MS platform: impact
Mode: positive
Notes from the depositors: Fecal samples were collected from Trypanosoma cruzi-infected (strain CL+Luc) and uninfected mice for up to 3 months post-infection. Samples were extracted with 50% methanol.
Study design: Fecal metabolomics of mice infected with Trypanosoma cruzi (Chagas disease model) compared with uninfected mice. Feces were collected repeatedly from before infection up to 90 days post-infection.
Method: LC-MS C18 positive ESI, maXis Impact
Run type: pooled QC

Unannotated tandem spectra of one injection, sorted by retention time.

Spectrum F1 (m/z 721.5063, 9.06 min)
peak_mz	Relative
87.050	0.502
89.065	0.218
99.086	0.340
108.092	0.186
115.080	0.370
117.096	1.000
133.091	0.749
144.080	0.193
157.127	0.293
166.093	0.200
175.137	0.934
177.116	0.212
188.108	0.284
233.179	0.290
349.185	0.178
389.256	0.176
393.216	0.204
421.243	0.178
449.276	0.197
462.283	0.230
479.284	0.198
493.294	0.182
505.333	0.189
563.377	0.188
595.376	0.177
653.404	0.194
667.428	0.172
718.136	0.197

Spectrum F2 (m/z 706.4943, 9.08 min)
peak_mz	Relative
87.049	0.371
89.064	0.381
99.085	0.510
108.090	0.203
115.081	0.591
117.095	1.000
118.099	0.196
133.090	0.736
157.127	0.485
175.139	0.918
177.115	0.506
233.179	0.374
313.199	0.208
349.185	0.227
393.218	0.182
407.229	0.190
447.287	0.256
490.314	0.192
505.332	0.200
523.314	0.215
579.371	0.234
609.381	0.276
621.410	0.180
637.413	0.248
670.457	0.200
681.449	0.210
683.432	0.219
697.435	0.181

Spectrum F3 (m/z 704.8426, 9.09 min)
peak_mz	Relative
87.049	0.182
89.066	0.270
99.085	0.320
108.092	0.193
115.080	0.324
117.096	1.000
133.091	0.458
144.082	0.181
157.128	0.232
175.137	0.605
177.115	0.415
188.106	0.167
197.116	0.145
215.159	0.156
233.177	0.232
239.150	0.152
319.172	0.152
371.236	0.169
389.255	0.150
419.269	0.156
447.291	0.240
463.288	0.201
563.377	0.154
595.369	0.168
637.412	0.154
683.422	0.181
701.490	0.152
703.131	0.168

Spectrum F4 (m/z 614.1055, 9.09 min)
peak_mz	Relative
87.049	0.171
89.066	0.223
115.079	0.131
117.096	0.452
133.091	0.195
144.080	0.185
175.137	0.440
177.116	0.175
223.066	0.467
225.051	0.151
233.179	0.180
285.012	0.405
286.015	0.167
299.065	0.169
349.187	0.130
355.072	1.000
356.074	0.444
357.067	0.193
359.029	0.237
371.104	0.226
372.105	0.185
389.255	0.290
447.294	0.284
505.334	0.332
563.372	0.195
581.350	0.180
611.386	0.202
611.892	0.291

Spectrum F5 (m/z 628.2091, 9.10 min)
peak_mz	Relative
73.053	0.083
91.063	0.051
149.049	0.051
167.060	0.088
223.067	0.558
224.069	0.117
225.047	0.272
226.047	0.048
267.003	0.049
281.054	0.104
285.013	0.388
286.013	0.097
287.011	0.055
297.086	0.073
299.065	0.582
300.065	0.147
301.062	0.075
303.023	0.048
355.072	1.000
356.073	0.344
357.071	0.179
359.031	0.278
360.032	0.081
361.028	0.043
371.105	0.210
372.104	0.071
373.090	0.063
429.090	0.095

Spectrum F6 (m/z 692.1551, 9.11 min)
peak_mz	Relative
87.050	0.205
89.064	0.292
99.086	0.546
108.091	0.178
115.079	0.397
117.095	1.000
133.090	0.684
157.125	0.309
175.138	0.818
177.115	0.324
233.179	0.426
283.181	0.147
305.164	0.183
389.249	0.258
391.232	0.255
393.211	0.240
405.257	0.155
446.286	0.178
447.292	0.418
505.340	0.255
563.374	0.220
595.370	0.148
621.421	0.246
653.418	0.152
667.429	0.189
679.455	0.171
681.440	0.196
689.449	0.155

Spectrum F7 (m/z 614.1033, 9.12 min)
peak_mz	Relative
89.065	0.290
99.085	0.355
108.092	0.271
115.080	0.433
117.096	1.000
133.091	0.479
157.125	0.444
175.138	0.794
223.069	0.481
233.178	0.372
285.010	0.737
299.066	0.349
313.203	0.338
349.188	0.409
355.072	0.894
356.073	0.458
357.069	0.402
359.029	0.301
371.103	0.274
389.252	0.943
447.296	0.959
505.333	0.497
523.306	0.488
563.378	0.505
564.372	0.268
581.358	0.443
611.396	0.654
611.888	0.327

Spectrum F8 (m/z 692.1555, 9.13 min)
peak_mz	Relative
87.049	0.308
89.066	0.384
99.085	0.472
115.080	0.502
117.096	1.000
133.090	0.481
144.081	0.205
157.127	0.192
175.137	0.792
177.117	0.290
221.144	0.224
233.177	0.479
331.217	0.186
389.243	0.147
391.234	0.227
393.214	0.217
419.259	0.153
447.293	0.288
449.274	0.175
479.286	0.138
505.338	0.310
521.336	0.159
563.377	0.262
579.368	0.159
593.382	0.135
623.398	0.171
679.465	0.241
689.110	0.155

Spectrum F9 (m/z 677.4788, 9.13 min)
peak_mz	Relative
87.050	0.356
89.066	0.379
99.086	0.533
115.080	0.318
117.096	1.000
133.090	0.600
157.127	0.413
175.137	0.642
177.118	0.436
233.180	0.312
313.202	0.174
347.204	0.198
349.188	0.184
371.236	0.178
389.256	0.201
405.245	0.238
435.260	0.212
491.298	0.170
507.315	0.262
521.329	0.259
551.341	0.235
565.360	0.176
581.354	0.185
621.417	0.216
623.399	0.180
625.374	0.195
637.418	0.176
667.418	0.224

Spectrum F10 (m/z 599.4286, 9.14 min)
peak_mz	Relative
87.050	0.297
89.066	0.391
99.084	0.274
115.081	0.217
117.096	1.000
133.091	0.242
157.105	0.220
157.126	0.248
175.138	0.614
233.179	0.420
305.158	0.175
313.201	0.204
331.210	0.290
363.205	0.334
367.226	0.262
371.243	0.202
389.254	0.597
390.260	0.183
421.243	0.239
429.291	0.182
447.296	0.832
454.285	0.186
479.284	0.263
505.338	0.513
537.319	0.210
563.380	0.399
595.368	0.310
596.051	0.178

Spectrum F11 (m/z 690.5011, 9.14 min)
peak_mz	Relative
89.066	0.363
99.085	0.359
108.092	0.210
115.081	0.305
117.096	1.000
133.091	0.373
137.113	0.176
157.125	0.489
175.138	0.613
177.117	0.375
233.181	0.288
291.221	0.233
349.182	0.184
389.255	0.353
391.231	0.260
419.264	0.192
447.292	0.372
503.316	0.178
505.332	0.300
507.317	0.181
525.286	0.163
563.377	0.293
621.415	0.183
679.460	0.217
687.431	0.187
688.115	0.264
688.456	0.380
688.779	0.256

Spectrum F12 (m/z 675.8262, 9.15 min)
peak_mz	Relative
87.050	0.332
89.066	0.293
99.087	0.341
115.080	0.364
117.096	1.000
133.090	0.609
144.082	0.131
157.126	0.425
175.138	0.516
177.116	0.292
233.178	0.255
305.160	0.148
349.190	0.184
389.245	0.130
393.213	0.135
403.253	0.173
435.263	0.130
447.293	0.275
449.275	0.140
463.286	0.175
505.335	0.170
563.366	0.190
595.369	0.147
609.384	0.208
623.402	0.169
637.416	0.230
653.411	0.135
673.439	0.146

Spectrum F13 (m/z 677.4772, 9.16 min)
peak_mz	Relative
87.049	0.279
89.065	0.554
99.086	0.411
115.080	0.379
117.095	1.000
133.090	0.492
157.126	0.470
175.136	0.833
177.116	0.457
188.107	0.190
195.119	0.262
233.180	0.380
313.200	0.182
349.186	0.215
371.238	0.194
419.265	0.210
433.268	0.188
435.260	0.187
447.291	0.359
449.274	0.200
505.342	0.249
535.351	0.193
563.375	0.255
611.362	0.189
639.394	0.183
651.436	0.271
655.395	0.224
667.433	0.211

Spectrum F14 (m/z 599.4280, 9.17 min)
peak_mz	Relative
87.050	0.309
89.063	0.203
115.081	0.231
117.095	0.907
118.098	0.257
133.090	0.417
157.128	0.266
173.102	0.244
175.137	0.553
186.127	0.220
305.163	0.342
331.210	0.482
363.206	0.433
389.254	0.816
396.239	0.272
421.244	0.339
429.288	0.238
447.294	1.000
448.300	0.266
479.291	0.294
505.335	0.532
512.333	0.194
537.331	0.384
538.338	0.183
541.351	0.217
563.375	0.323
595.364	0.534
596.384	0.194

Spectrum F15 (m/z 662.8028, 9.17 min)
peak_mz	Relative
87.050	0.305
89.065	0.256
99.085	0.484
108.091	0.295
115.080	0.354
117.095	1.000
133.090	0.863
157.126	0.324
175.137	0.625
177.116	0.402
186.128	0.272
233.179	0.355
349.184	0.222
377.215	0.243
389.254	0.268
407.226	0.225
419.266	0.219
447.288	0.246
505.337	0.339
551.347	0.274
563.384	0.221
593.387	0.271
637.413	0.300
659.445	0.472
659.688	0.530
659.774	0.210
659.948	0.241
660.202	0.279

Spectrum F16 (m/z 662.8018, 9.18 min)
peak_mz	Relative
87.050	0.466
89.065	0.389
99.086	0.536
115.080	0.503
117.095	1.000
133.089	0.453
144.085	0.182
157.127	0.439
175.136	0.584
177.118	0.355
233.179	0.232
349.184	0.174
389.248	0.214
405.248	0.228
435.257	0.240
447.291	0.240
463.287	0.229
491.311	0.177
505.340	0.387
563.379	0.286
595.366	0.178
607.406	0.169
621.417	0.213
637.412	0.182
639.395	0.195
659.442	0.259
659.695	0.189
659.943	0.261

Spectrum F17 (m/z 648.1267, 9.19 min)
peak_mz	Relative
87.051	0.434
89.066	0.366
99.085	0.342
108.089	0.328
115.080	0.428
117.096	1.000
133.090	0.657
157.129	0.335
175.138	0.868
177.117	0.553
233.181	0.374
347.206	0.256
361.222	0.279
389.252	0.326
403.249	0.204
419.269	0.204
429.274	0.189
435.258	0.222
447.292	0.296
449.274	0.197
507.321	0.221
563.375	0.266
579.369	0.216
593.384	0.245
595.375	0.305
609.378	0.259
621.412	0.198
645.093	0.289

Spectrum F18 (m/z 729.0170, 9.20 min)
peak_mz	Relative
87.049	0.164
99.085	0.288
108.091	0.152
115.080	0.185
117.096	1.000
133.090	0.235
157.108	0.473
157.126	0.271
175.138	0.727
186.129	0.364
233.178	0.422
244.172	0.170
255.159	0.119
313.202	0.278
331.211	0.341
371.243	0.176
389.254	0.776
390.256	0.173
429.284	0.122
447.295	0.877
505.339	0.687
506.341	0.175
563.383	0.545
564.386	0.212
621.419	0.415
622.429	0.183
679.461	0.517
727.479	0.598

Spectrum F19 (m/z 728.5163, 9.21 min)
peak_mz	Relative
87.049	0.186
99.085	0.336
108.091	0.133
115.080	0.264
117.096	1.000
133.090	0.157
157.108	0.242
157.125	0.276
175.137	0.711
186.128	0.363
215.149	0.140
233.178	0.390
313.201	0.240
331.211	0.242
371.241	0.174
389.254	0.625
390.256	0.199
447.294	0.643
448.299	0.272
503.323	0.139
505.335	0.702
506.340	0.235
563.377	0.519
564.381	0.263
621.418	0.482
622.425	0.149
679.457	0.523
680.465	0.128

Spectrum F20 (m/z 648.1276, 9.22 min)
peak_mz	Relative
87.049	0.332
89.066	0.179
99.086	0.406
115.080	0.287
117.097	1.000
133.089	0.402
137.110	0.160
157.127	0.349
175.137	0.686
177.118	0.374
186.128	0.214
233.177	0.354
349.188	0.199
375.239	0.173
389.254	0.248
419.267	0.200
433.282	0.162
447.289	0.345
491.322	0.211
493.295	0.170
505.339	0.210
509.290	0.171
535.348	0.175
563.371	0.316
565.360	0.177
607.408	0.159
637.420	0.184
639.399	0.152

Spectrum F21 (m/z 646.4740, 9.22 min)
peak_mz	Relative
87.050	0.316
89.066	0.507
99.085	0.375
108.092	0.246
115.080	0.514
117.095	1.000
133.091	0.594
157.125	0.548
175.136	0.792
177.115	0.325
233.178	0.509
361.222	0.233
389.250	0.435
393.216	0.293
429.287	0.217
433.274	0.207
447.292	0.587
505.334	0.554
549.366	0.205
563.377	0.441
593.387	0.206
609.386	0.267
621.423	0.302
643.167	0.223
643.414	0.309
643.665	0.214
644.417	0.226
644.759	0.335

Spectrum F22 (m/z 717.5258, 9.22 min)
peak_mz	Relative
87.049	0.188
89.065	0.142
99.087	0.360
108.091	0.446
115.080	0.423
117.095	1.000
133.092	0.328
157.108	0.146
157.128	0.332
166.131	0.152
175.137	0.970
176.139	0.154
177.116	0.187
186.128	0.207
233.179	0.469
234.185	0.150
313.201	0.305
331.212	0.246
371.240	0.156
389.252	0.444
390.259	0.154
447.295	0.781
505.337	0.396
563.381	0.428
621.415	0.375
664.432	0.156
679.461	0.242
714.134	0.134

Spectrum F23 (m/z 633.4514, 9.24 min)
peak_mz	Relative
81.038	0.197
87.050	0.413
89.065	0.443
99.084	0.206
108.091	0.268
115.080	0.512
117.095	1.000
133.091	0.631
157.126	0.329
175.138	0.676
177.118	0.436
233.178	0.389
291.221	0.260
349.182	0.238
357.068	0.182
389.254	0.383
407.226	0.220
419.265	0.347
439.780	0.207
447.293	0.572
463.273	0.195
465.269	0.210
505.334	0.467
563.376	0.277
621.416	0.338
623.388	0.191
630.418	0.242
631.906	0.256

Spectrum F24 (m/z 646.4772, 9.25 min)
peak_mz	Relative
87.051	0.388
89.063	0.278
99.085	0.180
115.080	0.359
117.096	1.000
133.090	0.540
157.126	0.322
175.138	0.855
177.118	0.219
233.177	0.375
313.199	0.210
389.256	0.650
393.214	0.390
411.255	0.173
447.295	0.676
448.298	0.208
451.261	0.278
498.317	0.167
505.341	0.664
509.295	0.196
563.376	0.365
564.382	0.185
567.335	0.329
621.418	0.500
625.377	0.210
644.088	0.213
644.420	0.329
644.764	0.214

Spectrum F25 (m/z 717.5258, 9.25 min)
peak_mz	Relative
87.048	0.115
89.064	0.133
99.085	0.239
108.091	0.167
115.081	0.285
117.096	1.000
118.099	0.123
133.091	0.250
157.128	0.253
175.136	0.786
177.116	0.138
215.167	0.154
233.178	0.418
291.219	0.122
313.201	0.128
371.245	0.150
389.250	0.253
447.302	0.223
505.332	0.246
563.374	0.270
621.424	0.226
622.419	0.107
664.110	0.156
664.774	0.107
679.460	0.192
713.803	0.252
714.138	0.199
714.478	0.144

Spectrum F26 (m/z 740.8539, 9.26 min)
peak_mz	Relative
87.051	0.266
89.064	0.257
99.086	0.435
115.080	0.384
117.095	1.000
133.090	0.343
157.109	0.345
157.126	0.453
175.137	0.872
186.128	0.297
233.179	0.629
380.249	0.408
389.253	0.546
409.273	0.471
438.290	0.612
438.794	0.238
447.294	0.662
467.315	0.491
467.806	0.237
496.333	0.523
505.335	0.573
525.355	0.263
525.854	0.302
554.377	0.286
563.383	0.328
621.426	0.263
679.460	0.432
737.499	0.560

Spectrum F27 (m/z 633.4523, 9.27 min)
peak_mz	Relative
81.037	0.126
87.049	0.267
89.066	0.203
99.086	0.343
115.080	0.192
117.096	1.000
133.090	0.436
144.081	0.172
157.127	0.274
175.137	0.490
177.119	0.195
233.179	0.332
313.201	0.214
331.207	0.133
349.186	0.206
389.255	0.341
390.256	0.128
407.230	0.181
418.256	0.237
447.292	0.545
465.274	0.140
505.335	0.307
523.308	0.211
563.378	0.434
564.384	0.148
581.359	0.206
621.419	0.284
631.907	0.178

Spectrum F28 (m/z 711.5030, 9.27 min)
peak_mz	Relative
87.050	0.303
89.065	0.239
99.086	0.336
115.080	0.369
117.096	1.000
133.091	0.546
157.126	0.314
175.137	0.720
177.117	0.255
188.106	0.123
233.178	0.313
347.207	0.129
349.186	0.129
377.216	0.152
393.215	0.148
405.248	0.136
463.288	0.161
493.300	0.121
505.340	0.151
521.330	0.178
621.414	0.120
623.400	0.203
637.415	0.165
667.424	0.129
683.418	0.146
695.453	0.142
697.438	0.168
709.473	0.125

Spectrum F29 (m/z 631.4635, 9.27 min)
peak_mz	Relative
87.050	0.311
89.065	0.226
99.085	0.285
115.079	0.309
117.096	1.000
133.091	0.368
157.126	0.266
175.137	0.600
223.067	0.226
233.180	0.397
299.067	0.184
313.201	0.218
327.203	0.169
331.210	0.279
349.186	0.324
355.070	0.319
356.074	0.212
371.242	0.249
389.254	0.462
418.255	0.249
447.294	0.819
448.296	0.189
505.334	0.469
563.381	0.400
581.350	0.264
621.422	0.457
629.416	0.205
629.742	0.344

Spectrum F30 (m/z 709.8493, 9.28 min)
peak_mz	Relative
87.048	0.228
89.066	0.349
99.086	0.354
108.091	0.172
115.080	0.420
117.096	1.000
133.091	0.573
157.126	0.314
175.137	0.729
177.119	0.424
233.178	0.330
377.219	0.156
389.239	0.137
418.254	0.139
419.266	0.137
535.345	0.142
579.372	0.161
593.381	0.141
609.384	0.145
653.435	0.175
679.466	0.148
683.419	0.146
697.434	0.137
707.228	0.137
707.472	0.412
707.726	0.179
707.797	0.325
708.132	0.261

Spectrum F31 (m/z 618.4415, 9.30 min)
peak_mz	Relative
87.049	0.347
89.065	0.276
99.086	0.404
115.080	0.403
117.096	1.000
133.089	0.558
157.125	0.357
175.136	0.787
177.117	0.292
197.119	0.226
233.179	0.345
305.157	0.350
313.201	0.221
331.212	0.359
389.252	0.827
396.243	0.221
425.765	0.214
447.295	0.981
448.301	0.358
454.282	0.222
479.285	0.279
505.338	0.555
506.335	0.209
512.326	0.209
540.013	0.218
563.382	0.420
595.363	0.275
615.406	0.336

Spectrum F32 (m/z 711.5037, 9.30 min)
peak_mz	Relative
87.050	0.225
89.065	0.182
99.085	0.275
115.080	0.304
117.096	1.000
133.090	0.389
144.081	0.131
157.127	0.242
175.137	0.597
176.139	0.125
177.117	0.246
221.143	0.119
233.178	0.300
349.186	0.128
377.224	0.119
389.229	0.109
433.271	0.115
447.292	0.135
463.289	0.134
469.294	0.110
505.337	0.143
563.375	0.138
651.431	0.126
665.447	0.113
683.422	0.123
708.127	0.182
708.472	0.176
709.476	0.173

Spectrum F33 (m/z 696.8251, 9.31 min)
peak_mz	Relative
87.051	0.389
89.066	0.384
99.085	0.359
108.089	0.220
115.080	0.353
117.096	1.000
133.091	0.645
144.083	0.213
157.126	0.370
175.136	0.782
177.117	0.549
233.180	0.346
389.254	0.190
391.236	0.205
405.245	0.194
421.241	0.201
447.291	0.185
449.273	0.229
521.329	0.208
579.371	0.210
609.390	0.167
623.393	0.166
639.393	0.170
667.424	0.240
681.440	0.256
683.424	0.177
693.463	0.183
693.786	0.239

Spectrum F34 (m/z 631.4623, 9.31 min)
peak_mz	Relative
87.050	0.249
99.086	0.200
115.080	0.353
117.096	0.863
133.089	0.254
157.127	0.254
175.137	0.588
177.118	0.200
186.128	0.165
233.177	0.242
313.204	0.179
331.210	0.265
349.186	0.248
355.074	0.196
389.251	0.697
390.257	0.146
407.232	0.317
447.292	0.615
448.293	0.160
505.338	0.446
506.338	0.192
523.311	0.219
563.379	0.443
581.353	0.245
621.418	0.403
628.711	0.169
629.410	1.000
629.742	0.796

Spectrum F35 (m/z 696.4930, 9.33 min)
peak_mz	Relative
87.049	0.244
89.064	0.233
99.086	0.573
115.081	0.276
117.096	1.000
133.090	0.533
144.081	0.252
147.104	0.148
157.127	0.384
175.136	0.778
177.117	0.322
233.178	0.323
389.252	0.300
447.293	0.152
449.280	0.168
491.311	0.187
493.305	0.172
505.338	0.244
507.322	0.175
563.378	0.274
565.356	0.163
621.418	0.155
651.418	0.189
653.406	0.153
679.460	0.266
681.443	0.334
693.113	0.158
693.457	0.198

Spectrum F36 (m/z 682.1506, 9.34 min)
peak_mz	Relative
89.065	0.435
99.085	0.337
115.081	0.338
117.096	1.000
133.091	0.536
157.128	0.299
175.137	0.900
177.116	0.428
233.177	0.366
377.222	0.225
389.255	0.204
435.255	0.224
447.293	0.224
449.273	0.167
463.288	0.180
505.317	0.218
521.329	0.169
535.343	0.210
579.369	0.202
593.386	0.211
609.387	0.170
623.397	0.186
637.410	0.220
651.426	0.220
667.421	0.220
679.116	0.197
679.449	0.341
679.688	0.173

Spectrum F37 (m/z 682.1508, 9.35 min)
peak_mz	Relative
87.050	0.382
89.065	0.266
99.086	0.429
115.080	0.389
117.096	1.000
133.091	0.665
157.128	0.382
175.137	0.699
177.116	0.263
233.179	0.306
347.205	0.190
363.203	0.178
389.244	0.205
405.248	0.193
419.268	0.186
432.271	0.179
447.292	0.374
463.294	0.225
477.302	0.179
479.286	0.172
505.339	0.201
563.375	0.214
565.360	0.198
579.369	0.194
595.369	0.168
621.424	0.265
667.425	0.233
679.451	0.315

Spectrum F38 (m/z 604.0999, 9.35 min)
peak_mz	Relative
87.050	0.237
89.066	0.218
99.087	0.247
117.096	0.740
133.089	0.255
157.126	0.302
175.137	0.582
177.118	0.167
233.177	0.286
313.200	0.178
319.178	0.269
331.210	0.421
371.243	0.216
374.232	0.263
377.224	0.188
389.254	0.789
403.251	0.178
429.287	0.186
435.259	0.265
447.293	1.000
448.297	0.187
461.289	0.175
491.324	0.207
493.303	0.405
505.337	0.541
551.343	0.282
563.379	0.495
564.379	0.174

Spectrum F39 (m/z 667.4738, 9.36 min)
peak_mz	Relative
87.050	0.607
89.065	0.283
99.087	0.411
115.081	0.352
117.096	1.000
133.090	0.653
157.128	0.347
175.138	0.821
177.116	0.264
233.178	0.338
389.256	0.329
405.245	0.274
419.257	0.295
447.275	0.252
449.276	0.265
453.294	0.235
463.290	0.219
477.305	0.272
535.343	0.223
563.374	0.221
565.355	0.232
579.373	0.290
609.381	0.229
623.397	0.261
651.426	0.256
664.101	0.293
664.440	0.309
664.782	0.255

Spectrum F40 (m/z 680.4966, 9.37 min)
peak_mz	Relative
89.065	0.264
99.087	0.224
108.092	0.226
115.081	0.432
117.096	0.927
133.090	0.581
157.128	0.248
175.137	1.000
177.115	0.339
233.178	0.264
313.201	0.182
389.251	0.197
393.214	0.202
447.290	0.357
477.305	0.171
491.316	0.172
505.337	0.388
549.356	0.175
551.339	0.175
553.320	0.175
563.375	0.314
621.420	0.270
637.411	0.201
639.394	0.202
665.432	0.182
677.408	0.251
678.423	0.252
678.785	0.196

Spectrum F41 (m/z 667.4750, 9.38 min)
peak_mz	Relative
87.049	0.408
89.065	0.279
99.086	0.303
115.079	0.320
117.096	1.000
133.091	0.687
147.106	0.190
157.126	0.462
175.137	0.877
177.115	0.376
233.180	0.460
347.211	0.190
371.243	0.228
389.251	0.259
407.226	0.185
419.264	0.277
447.293	0.299
449.272	0.238
477.304	0.308
505.332	0.311
535.344	0.279
563.375	0.224
579.372	0.191
609.390	0.278
621.418	0.250
652.434	0.189
653.408	0.239
664.439	0.295

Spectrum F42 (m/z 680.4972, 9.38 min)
peak_mz	Relative
89.064	0.293
99.085	0.472
115.079	0.486
117.096	0.797
133.091	0.515
157.125	0.317
175.137	1.000
177.118	0.340
186.128	0.278
233.178	0.474
331.212	0.270
371.239	0.256
389.249	0.491
433.267	0.267
437.236	0.379
447.294	0.529
505.334	0.533
549.366	0.269
563.381	0.507
607.398	0.253
611.367	0.369
621.418	0.448
665.452	0.235
669.408	0.303
677.413	0.439
678.106	0.591
678.440	0.774
678.780	0.593

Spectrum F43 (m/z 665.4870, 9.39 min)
peak_mz	Relative
87.050	0.360
89.064	0.389
99.086	0.423
115.080	0.427
117.096	1.000
133.089	0.628
157.126	0.391
175.137	0.598
177.116	0.269
233.179	0.327
363.197	0.159
375.239	0.154
389.250	0.275
391.233	0.188
393.207	0.206
410.262	0.162
447.289	0.391
449.273	0.177
477.309	0.184
505.329	0.336
509.292	0.166
549.362	0.168
563.376	0.265
567.336	0.177
593.390	0.166
609.380	0.154
621.421	0.288
663.765	0.263

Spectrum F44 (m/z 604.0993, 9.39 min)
peak_mz	Relative
87.049	0.245
99.087	0.208
103.045	0.180
115.080	0.209
117.096	1.000
133.090	0.215
157.130	0.182
175.138	0.422
186.127	0.171
233.178	0.180
313.202	0.248
319.178	0.257
377.220	0.193
380.249	0.176
389.251	0.505
403.261	0.177
435.254	0.339
447.297	0.682
448.298	0.253
505.335	0.401
551.345	0.205
563.382	0.496
577.369	0.170
600.386	0.223
600.727	0.785
601.059	0.270
601.405	0.304
601.473	0.224

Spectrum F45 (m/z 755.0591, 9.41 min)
peak_mz	Relative
87.049	0.148
99.085	0.318
108.091	0.189
115.079	0.243
117.095	1.000
133.091	0.140
137.110	0.132
157.107	0.282
157.127	0.404
175.137	0.780
186.129	0.393
233.178	0.554
291.218	0.161
313.200	0.283
331.213	0.280
389.253	0.476
447.294	0.803
448.295	0.160
505.337	0.674
506.339	0.196
563.377	0.598
564.381	0.197
621.419	0.503
622.420	0.169
679.461	0.392
680.463	0.179
737.503	0.307
738.504	0.140

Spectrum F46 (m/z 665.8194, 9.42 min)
peak_mz	Relative
87.050	0.263
99.086	0.300
115.080	0.318
117.096	1.000
133.089	0.462
144.082	0.168
157.126	0.201
166.094	0.190
175.138	0.697
177.117	0.248
233.177	0.279
313.201	0.211
331.210	0.191
371.237	0.181
382.230	0.156
389.246	0.362
393.213	0.302
447.297	0.661
448.299	0.174
505.334	0.519
509.294	0.215
563.376	0.304
564.384	0.219
621.418	0.222
625.381	0.269
663.434	0.570
663.767	0.682
664.101	0.559

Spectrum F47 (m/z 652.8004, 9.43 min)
peak_mz	Relative
87.049	0.241
89.064	0.294
99.085	0.383
115.080	0.355
117.095	1.000
133.090	0.442
157.126	0.349
175.137	0.554
177.116	0.253
233.177	0.397
313.201	0.154
331.212	0.171
349.184	0.267
375.237	0.153
389.253	0.580
407.227	0.211
421.244	0.167
433.281	0.155
447.286	0.494
465.269	0.156
505.331	0.326
523.308	0.217
563.373	0.478
581.356	0.218
621.415	0.244
639.398	0.250
649.438	0.233
650.095	0.157

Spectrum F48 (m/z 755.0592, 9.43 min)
peak_mz	Relative
87.049	0.234
99.085	0.251
108.090	0.243
115.080	0.333
117.096	1.000
157.126	0.408
175.137	0.876
177.119	0.134
186.128	0.349
233.178	0.498
234.182	0.118
291.219	0.125
313.200	0.206
331.213	0.202
389.253	0.613
390.256	0.137
447.294	0.661
448.297	0.130
503.318	0.129
505.335	0.633
506.341	0.170
563.376	0.494
564.377	0.201
621.416	0.471
622.425	0.138
679.457	0.421
680.468	0.165
737.501	0.252

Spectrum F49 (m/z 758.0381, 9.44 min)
peak_mz	Relative
87.049	0.190
99.085	0.256
115.080	0.328
117.096	1.000
157.111	0.261
157.126	0.464
175.136	0.770
186.127	0.344
215.150	0.179
233.178	0.482
313.202	0.271
331.212	0.241
371.245	0.218
389.253	0.737
390.256	0.196
447.296	0.878
448.297	0.200
505.334	0.889
506.341	0.193
563.376	0.791
564.375	0.214
621.422	0.772
622.422	0.245
679.461	0.554
680.460	0.223
737.500	0.497
738.505	0.191
756.509	0.507

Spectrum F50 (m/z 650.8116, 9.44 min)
peak_mz	Relative
87.050	0.201
89.063	0.247
99.085	0.268
115.079	0.240
117.095	1.000
133.090	0.382
157.126	0.336
175.137	0.755
177.118	0.222
233.178	0.333
331.209	0.247
349.186	0.217
389.250	0.535
407.228	0.202
418.258	0.184
447.294	0.499
476.301	0.201
505.333	0.442
563.377	0.433
581.350	0.226
621.417	0.320
639.387	0.268
648.441	0.461
648.687	0.660
648.759	0.410
648.932	0.377
649.095	0.446
649.195	0.253

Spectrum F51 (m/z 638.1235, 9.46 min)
peak_mz	Relative
81.037	0.276
87.048	0.458
89.065	0.204
99.086	0.293
108.092	0.247
115.080	0.351
117.096	1.000
133.090	0.388
157.125	0.387
175.137	0.861
177.116	0.215
233.178	0.224
363.201	0.177
389.253	0.464
447.296	0.576
449.272	0.208
479.286	0.193
491.322	0.210
505.340	0.443
563.381	0.392
593.387	0.179
595.370	0.281
621.421	0.350
634.758	0.178
635.091	0.182
635.411	0.187
635.659	0.325
635.918	0.344
